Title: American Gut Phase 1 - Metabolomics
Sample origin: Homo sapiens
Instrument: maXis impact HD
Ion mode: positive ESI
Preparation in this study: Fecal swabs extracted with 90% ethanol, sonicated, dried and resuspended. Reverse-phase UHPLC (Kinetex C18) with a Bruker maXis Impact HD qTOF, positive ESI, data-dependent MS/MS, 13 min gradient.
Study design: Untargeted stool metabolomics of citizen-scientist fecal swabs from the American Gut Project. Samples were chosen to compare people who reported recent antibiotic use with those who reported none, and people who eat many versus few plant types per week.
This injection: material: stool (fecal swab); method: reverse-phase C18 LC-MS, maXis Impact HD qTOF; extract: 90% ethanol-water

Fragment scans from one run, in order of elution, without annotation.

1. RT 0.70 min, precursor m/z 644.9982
peakList = [(339.230, 85), (375.736, 68), (390.839, 76), (448.850, 82), (452.114, 53), (473.045, 56), (500.978, 100), (505.291, 82), (617.874, 65), (627.130, 56), (641.490, 71)]

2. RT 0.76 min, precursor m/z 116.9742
peakList = [(76.929, 88), (94.944, 39), (100.970, 100), (116.975, 68)]

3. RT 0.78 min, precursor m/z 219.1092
peakList = [(145.025, 24), (152.995, 20), (154.930, 32), (174.979, 21), (194.943, 22), (200.082, 33), (201.179, 27), (213.972, 20), (217.106, 100), (219.112, 49)]

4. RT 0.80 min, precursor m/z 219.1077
peakList = [(98.951, 39), (149.011, 32), (168.928, 32), (173.019, 32), (195.936, 39), (212.949, 27), (217.040, 46), (217.103, 84), (219.109, 100)]

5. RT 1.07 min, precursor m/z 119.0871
peakList = [(78.982, 18), (119.086, 100)]

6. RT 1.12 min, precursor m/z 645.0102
peakList = [(343.059, 24), (356.702, 65), (440.238, 30), (452.829, 22), (469.085, 20), (472.934, 25), (483.006, 32), (494.719, 29), (531.504, 43), (575.769, 22), (603.028, 23), (611.022, 34), (622.019, 23), (645.019, 100)]

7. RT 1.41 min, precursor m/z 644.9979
peakList = [(293.958, 56), (329.801, 82), (394.854, 46), (398.712, 51), (405.393, 46), (415.230, 100), (417.866, 41), (423.116, 62), (427.663, 41), (459.663, 62), (461.467, 67), (638.008, 49)]

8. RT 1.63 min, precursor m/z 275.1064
peakList = [(113.962, 7), (131.004, 5), (142.998, 8), (167.062, 10), (227.930, 6), (231.082, 6), (262.159, 7), (275.110, 100)]

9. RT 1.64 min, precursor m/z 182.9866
peakList = [(97.969, 22), (110.973, 4), (113.962, 16), (116.001, 5), (136.991, 10), (141.958, 100), (142.951, 10), (159.963, 30), (168.967, 5), (170.963, 6), (177.980, 6)]

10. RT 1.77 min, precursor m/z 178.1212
peakList = [(119.048, 32), (120.051, 7), (120.943, 10), (120.965, 5), (130.984, 6), (178.123, 100)]

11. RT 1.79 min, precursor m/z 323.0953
peakList = [(110.077, 11), (124.991, 9), (125.095, 8), (143.100, 11), (145.016, 15), (145.962, 7), (160.053, 7), (189.038, 12), (190.048, 16), (197.999, 10), (198.991, 6), (203.062, 5), (205.083, 7), (206.974, 8), (207.053, 5), (210.080, 6), (233.067, 16), (233.102, 10), (235.004, 6), (236.024, 6), (238.902, 8), (240.876, 5), (253.988, 6), (270.840, 7), (276.833, 8), (277.097, 100), (278.106, 11), (278.977, 6), (279.094, 5), (280.005, 7), (302.183, 6), (319.130, 12), (321.029, 6), (321.243, 9), (323.093, 5)]

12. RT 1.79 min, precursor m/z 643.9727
peakList = [(236.022, 28), (318.384, 26), (375.992, 23), (397.975, 23), (432.261, 29), (485.569, 23), (500.319, 22), (530.901, 23), (533.103, 40), (538.888, 25), (573.644, 21), (601.019, 17), (602.769, 60), (611.026, 20), (641.010, 100)]
